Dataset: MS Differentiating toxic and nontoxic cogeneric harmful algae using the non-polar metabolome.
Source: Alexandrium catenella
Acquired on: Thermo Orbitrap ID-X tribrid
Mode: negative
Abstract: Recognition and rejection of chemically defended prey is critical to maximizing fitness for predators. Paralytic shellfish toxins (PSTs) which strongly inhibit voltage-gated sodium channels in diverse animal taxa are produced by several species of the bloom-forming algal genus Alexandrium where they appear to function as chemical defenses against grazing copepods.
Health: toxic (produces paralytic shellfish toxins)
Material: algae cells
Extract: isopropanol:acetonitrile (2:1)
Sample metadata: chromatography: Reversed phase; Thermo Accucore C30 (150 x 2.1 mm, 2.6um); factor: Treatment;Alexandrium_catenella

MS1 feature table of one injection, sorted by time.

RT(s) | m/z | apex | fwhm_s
54 | 509.165 | 1.6e5 | 4
54 | 162.842 | 1.5e5 | 4
54 | 383.171 | 1.4e5 | 8
54 | 546.009 | 1.4e5 | 7
54 | 271.109 | 1.4e5 | 6
54 | 275.129 | 1.4e5 | 8
54 | 386.102 | 1.4e5 | 5
54 | 663.354 | 1.3e5 | 6
54 | 355.139 | 1.3e5 | 9
54 | 417.150 | 1.2e5 | 8
54 | 521.990 | 1.2e5 | 8
54 | 299.106 | 1.2e5 | 6
54 | 487.175 | 1.2e5 | 9
54 | 739.334 | 1.1e5 | 14
54 | 213.113 | 1.1e5 | 6
54 | 361.098 | 1.1e5 | 7
54 | 481.185 | 1.1e5 | 3
54 | 779.305 | 1.0e5 | 8
54 | 156.866 | 9.3e4 | 9
54 | 243.124 | 2.4e5 | 7
54 | 263.129 | 2.4e5 | 11
54 | 293.140 | 2.3e5 | 9
54 | 267.124 | 2.3e5 | 11
54 | 705.328 | 1.6e5 | 15
54 | 699.330 | 1.3e5 | 4
54 | 241.758 | 1.3e5 | 6
54 | 219.892 | 1.3e5 | 8
54 | 403.018 | 1.1e5 | 3
54 | 287.114 | 1.0e5 | 11
55 | 661.338 | 5.6e5 | 16
55 | 709.359 | 4.0e5 | 17
55 | 209.834 | 3.4e5 | 8
55 | 741.349 | 2.2e5 | 11
55 | 273.081 | 2.1e5 | 8
55 | 203.799 | 2.0e5 | 6
55 | 439.174 | 1.8e5 | 7
55 | 697.315 | 1.7e5 | 6
55 | 405.192 | 1.7e5 | 8
55 | 241.759 | 1.7e5 | 4
55 | 469.994 | 1.6e5 | 5
